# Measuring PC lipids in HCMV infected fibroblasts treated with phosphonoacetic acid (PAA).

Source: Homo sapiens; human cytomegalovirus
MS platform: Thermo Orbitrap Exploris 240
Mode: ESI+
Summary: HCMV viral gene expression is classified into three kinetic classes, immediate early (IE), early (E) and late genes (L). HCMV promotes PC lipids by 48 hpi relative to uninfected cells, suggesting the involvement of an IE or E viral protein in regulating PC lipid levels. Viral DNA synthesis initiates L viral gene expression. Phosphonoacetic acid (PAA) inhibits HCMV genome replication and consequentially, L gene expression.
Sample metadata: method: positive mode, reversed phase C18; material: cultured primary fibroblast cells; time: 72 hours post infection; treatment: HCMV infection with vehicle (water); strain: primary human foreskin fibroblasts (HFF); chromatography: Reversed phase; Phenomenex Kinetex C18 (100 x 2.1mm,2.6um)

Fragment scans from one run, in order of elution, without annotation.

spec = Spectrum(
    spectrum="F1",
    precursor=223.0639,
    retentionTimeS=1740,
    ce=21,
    masses=np.array([149.023,223.063]),
    heights=np.array([33,100])
)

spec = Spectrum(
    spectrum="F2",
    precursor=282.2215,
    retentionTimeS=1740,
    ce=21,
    masses=np.array([50.616,51.432,53.172,67.768,67.775,77.519,83.331,90.977,127.283,161.528,212.104,282.221]),
    heights=np.array([18,20,18,18,22,18,17,24,20,18,18,100])
)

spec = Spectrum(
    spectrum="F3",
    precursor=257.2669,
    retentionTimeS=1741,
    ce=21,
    masses=np.array([64.936,65.018,169.815,203.085,215.083,257.267]),
    heights=np.array([7,6,6,33,6,100])
)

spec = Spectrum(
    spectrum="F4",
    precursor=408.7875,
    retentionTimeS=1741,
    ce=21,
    masses=np.array([56.413,57.849,66.222,77.410,110.613,112.442,208.443,215.721,221.990,256.361,408.788]),
    heights=np.array([65,64,67,59,64,71,70,63,59,70,100])
)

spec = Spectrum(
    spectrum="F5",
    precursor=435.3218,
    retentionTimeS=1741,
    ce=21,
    masses=np.array([95.960,111.994,157.802,173.808,229.287,271.798,279.073,359.053,419.394]),
    heights=np.array([98,79,90,76,100,85,84,91,87])
)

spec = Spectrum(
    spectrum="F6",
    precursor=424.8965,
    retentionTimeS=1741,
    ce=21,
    masses=np.array([51.956,64.014,67.885,142.150,158.964,181.158,187.043,191.901,269.231,356.666,424.896]),
    heights=np.array([38,40,38,38,100,41,39,37,45,44,95])
)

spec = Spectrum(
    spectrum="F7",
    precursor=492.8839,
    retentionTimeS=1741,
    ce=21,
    masses=np.array([85.986,102.128,158.964,220.935,265.857,450.045,470.007]),
    heights=np.array([9,100,22,10,10,8,8])
)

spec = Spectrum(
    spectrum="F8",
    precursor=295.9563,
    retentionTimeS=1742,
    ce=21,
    masses=np.array([63.941,78.931,90.977,103.016,124.125,125.107,207.186,262.033,275.740,282.351,295.956]),
    heights=np.array([14,15,38,16,18,60,100,15,15,15,23])
)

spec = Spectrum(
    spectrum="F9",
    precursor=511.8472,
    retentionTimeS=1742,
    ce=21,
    masses=np.array([121.134,125.159,232.935,306.187,316.062,322.766,392.449]),
    heights=np.array([87,91,83,85,95,85,100])
)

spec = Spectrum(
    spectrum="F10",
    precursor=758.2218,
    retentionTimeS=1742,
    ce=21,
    masses=np.array([149.045,157.994,167.056,206.099,221.084,225.043,239.095,281.051,286.291,299.062,341.018,355.070,359.028,415.037,429.090,503.108,758.221]),
    heights=np.array([8,3,7,3,5,7,9,10,3,38,6,14,15,17,13,12,100])
)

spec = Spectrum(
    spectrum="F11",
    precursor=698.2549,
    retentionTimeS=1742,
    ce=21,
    masses=np.array([154.200,203.085,221.065,221.084,225.043,239.095,246.780,268.922,295.103,369.122,421.192,425.345,698.255]),
    heights=np.array([17,98,16,48,30,35,17,16,39,23,19,16,100])
)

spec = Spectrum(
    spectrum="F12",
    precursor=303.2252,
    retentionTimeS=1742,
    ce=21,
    masses=np.array([102.128,156.184,183.953,202.090,235.244]),
    heights=np.array([100,26,33,46,27])
)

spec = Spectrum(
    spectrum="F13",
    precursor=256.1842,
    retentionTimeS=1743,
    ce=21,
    masses=np.array([56.005,119.146,194.009,222.793,256.184]),
    heights=np.array([2,2,14,2,100])
)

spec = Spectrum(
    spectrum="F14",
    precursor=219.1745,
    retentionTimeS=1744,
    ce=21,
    masses=np.array([138.062,143.903,177.066,219.174]),
    heights=np.array([7,7,6,100])
)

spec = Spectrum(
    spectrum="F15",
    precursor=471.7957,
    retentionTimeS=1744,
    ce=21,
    masses=np.array([61.946,68.028,150.124,202.065,369.296,376.823]),
    heights=np.array([59,53,61,100,58,60])
)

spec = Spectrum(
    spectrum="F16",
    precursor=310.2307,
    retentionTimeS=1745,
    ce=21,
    masses=np.array([134.047,204.046,207.186,290.136,296.963,310.231]),
    heights=np.array([22,21,62,22,25,100])
)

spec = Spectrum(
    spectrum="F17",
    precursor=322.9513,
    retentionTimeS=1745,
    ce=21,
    masses=np.array([94.098,140.901,183.223,208.060,223.010,281.913]),
    heights=np.array([58,71,62,56,62,100])
)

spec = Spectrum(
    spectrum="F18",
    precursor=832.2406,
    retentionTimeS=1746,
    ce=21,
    masses=np.array([167.055,221.084,239.096,249.726,281.051,289.763,299.062,355.070,359.029,363.388,415.038,511.570,832.240]),
    heights=np.array([8,19,7,8,13,7,23,43,8,8,12,7,100])
)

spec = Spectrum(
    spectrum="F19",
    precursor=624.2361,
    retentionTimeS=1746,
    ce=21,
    masses=np.array([67.934,112.069,154.948,184.181,221.084,267.321,295.103,320.694,343.964,446.234,507.807,524.386,607.212,613.265,624.235]),
    heights=np.array([39,39,36,38,47,43,100,46,39,40,41,44,55,37,99])
)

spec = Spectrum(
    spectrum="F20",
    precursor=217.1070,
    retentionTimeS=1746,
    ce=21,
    masses=np.array([80.948,155.070,163.851,173.081,199.189,217.106]),
    heights=np.array([8,14,6,11,8,100])
)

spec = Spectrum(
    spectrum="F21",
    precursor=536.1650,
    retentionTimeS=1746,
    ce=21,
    masses=np.array([59.026,61.995,75.027,92.991,203.185,210.793,222.837,230.118,281.051,299.061,359.026,536.167]),
    heights=np.array([31,27,28,28,30,32,30,31,29,54,28,100])
)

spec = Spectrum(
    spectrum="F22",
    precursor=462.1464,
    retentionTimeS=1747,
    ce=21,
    masses=np.array([58.866,82.006,118.197,181.630,273.797,316.213]),
    heights=np.array([75,73,74,77,92,100])
)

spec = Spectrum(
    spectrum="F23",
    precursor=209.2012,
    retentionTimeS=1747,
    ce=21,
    masses=np.array([189.015,197.104,203.085,209.201]),
    heights=np.array([2,2,11,100])
)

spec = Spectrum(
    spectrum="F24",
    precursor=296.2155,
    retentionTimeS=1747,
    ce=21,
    masses=np.array([68.020,90.977,110.085,122.893,125.107,207.186,249.060,281.052,282.895,296.215]),
    heights=np.array([6,17,6,6,14,43,6,7,6,100])
)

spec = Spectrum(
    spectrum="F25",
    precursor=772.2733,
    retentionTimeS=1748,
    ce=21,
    masses=np.array([150.932,160.111,203.098,221.084,285.908,331.296,572.803,624.983,772.275]),
    heights=np.array([59,54,55,100,49,54,55,50,83])
)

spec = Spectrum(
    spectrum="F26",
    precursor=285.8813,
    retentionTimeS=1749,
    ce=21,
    masses=np.array([90.920,141.117,168.022,214.124]),
    heights=np.array([98,100,90,96])
)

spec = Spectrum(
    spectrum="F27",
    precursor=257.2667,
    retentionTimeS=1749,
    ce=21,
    masses=np.array([50.955,54.909,202.077,203.082,257.267]),
    heights=np.array([6,6,47,6,100])
)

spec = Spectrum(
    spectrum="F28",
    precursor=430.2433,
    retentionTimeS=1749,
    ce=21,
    masses=np.array([61.993,63.016,77.007,77.994,158.964,192.221,202.078,222.925,360.027,430.244]),
    heights=np.array([14,16,16,14,40,15,100,14,27,26])
)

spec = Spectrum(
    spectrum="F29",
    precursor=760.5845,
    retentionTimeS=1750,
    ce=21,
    masses=np.array([111.986,184.074,202.078,203.085,221.084,225.043,246.075,281.052,282.051,299.061,300.062,301.059,355.070,359.030,361.026,417.036,425.167,430.085,431.085,454.448,505.107,632.313,760.583]),
    heights=np.array([22,48,100,31,30,43,24,40,27,67,42,41,47,33,24,24,23,35,51,23,37,24,33])
)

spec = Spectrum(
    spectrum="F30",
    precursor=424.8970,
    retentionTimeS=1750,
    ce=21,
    masses=np.array([58.954,106.082,153.878,158.964,202.078,215.871,288.922,333.124,424.897]),
    heights=np.array([15,14,13,38,100,14,19,14,29])
)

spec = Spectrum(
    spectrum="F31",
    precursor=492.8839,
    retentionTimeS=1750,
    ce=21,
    masses=np.array([76.055,102.128,158.964,202.078,360.137,443.377,453.520,492.883]),
    heights=np.array([9,100,21,48,9,8,8,14])
)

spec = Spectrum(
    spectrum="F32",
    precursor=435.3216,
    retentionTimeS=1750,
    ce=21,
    masses=np.array([53.749,54.100,55.603,56.136,58.663,62.105,75.220,93.500,154.593,199.261,202.078,203.083,271.578,296.576,349.927,369.633]),
    heights=np.array([18,22,21,20,21,18,20,19,26,19,100,19,20,18,20,20])
)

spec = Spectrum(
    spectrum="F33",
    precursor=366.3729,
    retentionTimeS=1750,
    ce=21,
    masses=np.array([108.946,142.053,169.100,202.078,295.280,366.373]),
    heights=np.array([13,15,12,100,14,52])
)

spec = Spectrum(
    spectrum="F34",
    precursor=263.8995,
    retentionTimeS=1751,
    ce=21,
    masses=np.array([65.470,65.895,74.756,79.727,97.222,115.693,119.375,131.177,139.058,154.355,202.078]),
    heights=np.array([16,21,16,20,17,18,18,17,17,20,100])
)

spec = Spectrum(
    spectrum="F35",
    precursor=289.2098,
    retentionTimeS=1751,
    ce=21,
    masses=np.array([64.891,89.974,90.977,103.950,105.070,134.927,158.964,160.909,160.918,202.078,220.935,270.054]),
    heights=np.array([21,19,51,17,18,19,39,20,20,100,63,21])
)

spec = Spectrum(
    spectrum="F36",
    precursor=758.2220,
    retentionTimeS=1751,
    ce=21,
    masses=np.array([86.101,149.045,167.056,202.077,203.080,221.084,225.042,239.095,249.906,257.184,279.208,281.050,285.009,299.041,299.061,341.018,344.977,355.069,359.029,383.782,415.036,429.088,503.107,758.221]),
    heights=np.array([3,8,4,15,4,8,7,9,3,3,3,15,5,5,33,8,6,15,19,3,17,18,12,100])
)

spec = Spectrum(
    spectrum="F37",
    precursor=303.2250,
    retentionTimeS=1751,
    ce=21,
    masses=np.array([102.128,170.149,191.056,202.078,203.083,211.269,284.944]),
    heights=np.array([49,29,22,100,24,23,22])
)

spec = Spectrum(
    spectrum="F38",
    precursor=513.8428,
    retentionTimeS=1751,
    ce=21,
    masses=np.array([124.968,141.909,202.077,212.003,267.830]),
    heights=np.array([16,17,100,16,17])
)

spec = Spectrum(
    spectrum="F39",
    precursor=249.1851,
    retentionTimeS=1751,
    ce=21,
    masses=np.array([202.078,203.085,210.949,223.031,249.185]),
    heights=np.array([100,29,21,21,74])
)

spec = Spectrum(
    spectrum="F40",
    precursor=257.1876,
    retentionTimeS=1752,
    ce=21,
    masses=np.array([87.884,115.967,122.067,144.167,179.020,195.014,202.077,257.188]),
    heights=np.array([9,7,8,11,8,8,46,100])
)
